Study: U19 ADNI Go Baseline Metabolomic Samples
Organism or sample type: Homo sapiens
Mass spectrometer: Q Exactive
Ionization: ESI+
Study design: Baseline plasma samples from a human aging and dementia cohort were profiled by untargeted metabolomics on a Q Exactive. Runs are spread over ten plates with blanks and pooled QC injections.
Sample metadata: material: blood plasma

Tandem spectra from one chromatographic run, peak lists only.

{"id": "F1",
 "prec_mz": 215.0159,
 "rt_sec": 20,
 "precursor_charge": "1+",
 "msms": [[215.0158, 999], [206.0702, 120], [193.0017, 111], [174.9906, 101], [165.0071, 133], [146.9611, 134], [128.9507, 282], [84.9602, 458], [80.9484, 403], [72.0813, 717]]}

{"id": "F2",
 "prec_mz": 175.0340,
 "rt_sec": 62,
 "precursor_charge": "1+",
 "msms": [[175.0338, 379], [158.0025, 386], [146.9612, 448], [135.9452, 371], [128.9508, 869], [125.0026, 999], [106.9922, 864], [97.0079, 200], [88.9689, 241], [55.9351, 202]]}

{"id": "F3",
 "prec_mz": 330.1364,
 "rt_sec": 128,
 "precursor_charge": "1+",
 "msms": [[330.1362, 222], [308.8991, 73], [266.0521, 51], [216.2219, 60], [187.8377, 52], [149.0597, 195], [90.9769, 65], [80.9483, 176], [72.0516, 46], [58.0658, 999]]}

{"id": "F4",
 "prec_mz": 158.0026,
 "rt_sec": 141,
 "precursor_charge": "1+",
 "msms": [[135.9453, 269], [131.9741, 339], [128.9507, 673], [125.0025, 999], [113.9638, 990], [106.9922, 929], [97.0079, 472], [90.9770, 284], [90.9480, 235], [55.9351, 408]]}

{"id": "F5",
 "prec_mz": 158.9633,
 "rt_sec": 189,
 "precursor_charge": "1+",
 "msms": [[131.9740, 445], [128.9506, 290], [125.0025, 291], [113.9638, 999], [106.9921, 281], [97.0079, 197], [90.9771, 572], [72.9377, 200], [72.0814, 473], [55.9351, 302]]}

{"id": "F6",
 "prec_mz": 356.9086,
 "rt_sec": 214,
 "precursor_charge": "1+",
 "msms": [[288.9218, 249], [238.9879, 55], [220.9344, 625], [99.9757, 53], [96.9218, 98], [90.9770, 999], [89.9684, 47], [82.9454, 73], [80.9483, 99]]}

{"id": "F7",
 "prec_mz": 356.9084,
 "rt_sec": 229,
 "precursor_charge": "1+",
 "msms": [[288.9209, 300], [288.9069, 61], [276.1093, 43], [266.7302, 48], [220.9345, 652], [121.0711, 42], [96.9220, 49], [90.9770, 999], [82.9454, 40], [80.9484, 81]]}

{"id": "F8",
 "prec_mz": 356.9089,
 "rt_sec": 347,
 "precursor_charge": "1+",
 "msms": [[346.8798, 51], [288.9216, 262], [220.9343, 691], [172.2093, 52], [168.9189, 67], [90.9770, 999], [82.9454, 85], [80.9483, 136], [77.9732, 48], [67.0285, 41]]}

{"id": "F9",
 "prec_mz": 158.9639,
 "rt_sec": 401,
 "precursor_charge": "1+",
 "msms": [[131.9741, 37], [113.9638, 42], [102.0916, 107], [91.8870, 30], [90.9770, 999], [72.0814, 49], [57.0706, 21]]}

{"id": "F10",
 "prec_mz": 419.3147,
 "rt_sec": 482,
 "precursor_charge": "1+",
 "msms": [[387.9697, 30], [212.0138, 27], [194.8507, 30], [167.0339, 39], [150.0267, 86], [149.0232, 999], [95.9253, 29], [85.1016, 426], [71.0861, 616], [57.0706, 206]]}

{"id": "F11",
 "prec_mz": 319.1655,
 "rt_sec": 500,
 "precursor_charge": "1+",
 "msms": [[319.1660, 999], [295.9077, 61], [274.8546, 263], [273.8902, 95], [272.8925, 90], [256.8440, 129], [255.8470, 56], [234.8599, 60], [216.8492, 70], [90.9770, 109]]}

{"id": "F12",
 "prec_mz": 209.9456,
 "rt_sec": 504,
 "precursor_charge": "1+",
 "msms": [[146.0297, 985], [145.0002, 222], [143.9966, 248], [125.9860, 228], [118.0350, 196], [102.9706, 187], [86.9562, 221], [85.9636, 193], [84.9602, 999], [80.9484, 423]]}

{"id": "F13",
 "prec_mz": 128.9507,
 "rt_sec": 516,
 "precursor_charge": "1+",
 "msms": [[113.9638, 768], [111.9685, 49], [97.0079, 33], [96.0096, 143], [87.0044, 999], [86.0068, 65], [84.0812, 20], [77.9992, 82]]}
